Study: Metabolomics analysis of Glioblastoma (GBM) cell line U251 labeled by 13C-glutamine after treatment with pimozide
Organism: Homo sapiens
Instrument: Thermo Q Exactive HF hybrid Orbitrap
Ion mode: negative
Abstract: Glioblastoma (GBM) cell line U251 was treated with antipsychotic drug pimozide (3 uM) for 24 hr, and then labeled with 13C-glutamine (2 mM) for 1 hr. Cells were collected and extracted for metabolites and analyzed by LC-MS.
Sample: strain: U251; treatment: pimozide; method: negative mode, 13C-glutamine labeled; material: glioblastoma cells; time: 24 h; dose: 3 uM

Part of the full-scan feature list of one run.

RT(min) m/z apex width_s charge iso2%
8.92 282.084 2.3e6 3 1 1
8.96 167.018 2.2e6 79 - -
9.21 164.072 2.3e7 6 1 1
9.88 149.008 1.2e7 77 - -
9.98 169.014 4.2e6 45 - -
9.98 98.972 2.2e6 103 - -
10.04 218.103 1.0e8 4 - -
10.04 438.217 9.0e6 4 1 3
10.04 254.080 2.9e6 6 - -
10.05 437.214 4.5e7 4 - -
10.05 219.106 9.5e6 4 - -
10.05 330.101 3.0e6 6 - -
10.41 188.972 2.1e6 70 - -
10.50 171.009 5.4e6 50 - -
10.83 169.014 4.7e6 69 - -
10.84 203.082 6.2e6 3 1 1
11.04 187.010 6.0e6 52 - -
11.04 172.994 5.9e6 53 - -
11.17 190.054 2.3e6 5 - -
11.21 129.056 2.3e6 11 1 -
11.68 145.051 2.1e6 4 - -
11.82 129.056 2.4e6 11 1 -
11.99 165.019 7.2e6 5 - -
11.99 121.029 1.9e6 5 - -
12.18 149.008 1.7e7 150 - -
12.18 147.012 7.6e6 135 - -
12.18 167.018 4.0e6 12 - -
12.19 226.985 3.6e6 6 - -
12.39 299.022 2.0e6 9 1 -
12.52 171.010 3.5e6 47 - -
12.58 209.045 2.4e6 55 1 -
12.59 189.039 1.9e6 191 - -
12.88 252.087 2.7e6 3 1 2
12.94 160.842 2.7e6 58 - -
13.07 162.839 2.5e6 59 - -
13.29 186.114 3.5e6 3 1 1
13.36 159.066 2.9e6 4 1 1
13.51 209.045 2.5e6 3 1 1
14.31 171.066 2.0e6 4 1 -
14.88 173.082 1.9e6 4 1 1
14.93 353.049 2.5e6 5 1 4
15.44 187.098 4.9e6 3 1 1
15.58 137.024 2.7e6 4 1 -
15.99 214.145 7.0e6 2 1 1
16.63 228.160 7.1e6 2 1 1
17.15 242.176 3.5e7 3 1 1
17.49 264.991 3.5e6 8 1 -
17.75 221.082 7.6e6 2 1 1
17.86 251.092 2.2e6 4 1 2
17.95 193.087 2.1e6 3 1 1
18.14 253.144 3.7e6 3 1 -
18.89 194.082 1.9e7 3 1 1
19.15 208.098 5.0e6 5 1 1
19.30 253.083 2.1e7 5 1 -
20.41 250.144 2.0e6 3 1 2
21.80 144.923 1.2e7 42 - -
21.87 100.934 2.5e7 42 - -
21.87 115.921 1.1e7 51 - -
21.87 101.934 2.7e6 42 1 -
21.97 134.895 2.1e6 26 - -
22.11 99.926 1.9e6 39 - -
22.12 61.988 4.2e6 1 - -
22.12 102.957 5.6e6 1 - -
22.12 223.798 2.1e6 1 1 56
22.12 155.874 1.9e6 1 - -
22.12 112.986 9.6e7 1 1 1
22.12 248.960 2.0e7 1 1 1
22.12 316.948 1.9e7 1 1 2
22.12 384.935 1.1e7 1 1 2
22.12 180.973 1.1e7 1 1 1
22.12 452.922 7.7e6 1 1 3
22.12 136.863 7.1e6 1 - -
22.12 520.909 4.5e6 1 1 3
22.12 306.919 3.6e6 1 1 33
22.12 139.897 3.5e6 1 - -
22.12 105.960 2.6e6 1 - -
22.12 588.897 2.5e6 1 1 -
22.12 238.931 2.5e6 1 - -
22.12 374.906 2.5e6 1 1 32
22.12 141.895 2.4e6 1 1 21
22.12 127.001 2.0e6 1 1 -
22.12 442.893 1.9e6 1 1 35
22.12 134.865 2.0e7 1 - -
22.12 132.868 1.9e7 1 - -
22.13 396.891 4.2e6 1 1 35
22.13 328.903 4.0e6 1 1 38
22.13 260.916 2.8e6 1 1 38
22.13 192.929 5.8e6 1 1 37
22.13 231.931 3.1e6 3 1 -
22.13 146.923 2.6e6 2 1 36
22.13 154.974 1.9e6 2 - -
22.15 257.819 3.0e6 3 - -
22.15 255.822 2.9e6 3 - -
22.16 160.842 5.5e6 2 - -
22.16 162.839 5.0e6 2 - -
22.18 195.811 1.7e7 6 - -
22.18 205.840 1.1e7 7 1 94
22.18 199.805 9.7e6 6 - -
22.18 209.834 3.1e6 7 1 11
22.18 125.873 2.7e6 8 1 61
22.18 201.802 2.0e6 6 - -
22.18 197.808 2.0e7 6 - -
22.19 116.929 1.1e7 4 - -
22.19 100.934 7.8e6 3 - -
22.20 99.926 3.6e6 3 - -
22.20 115.921 3.0e6 3 - -
22.20 144.923 5.6e6 3 - -
22.21 118.924 2.1e6 3 - -
22.24 215.868 3.8e6 9 1 61
22.32 134.865 5.5e6 21 - -
22.32 132.868 5.2e6 21 - -
22.32 136.863 1.9e6 22 - -
22.40 154.974 2.3e6 31 1 -
22.48 190.928 8.2e6 38 - -
22.48 146.939 4.1e6 38 - -
22.51 178.978 2.2e6 60 - -
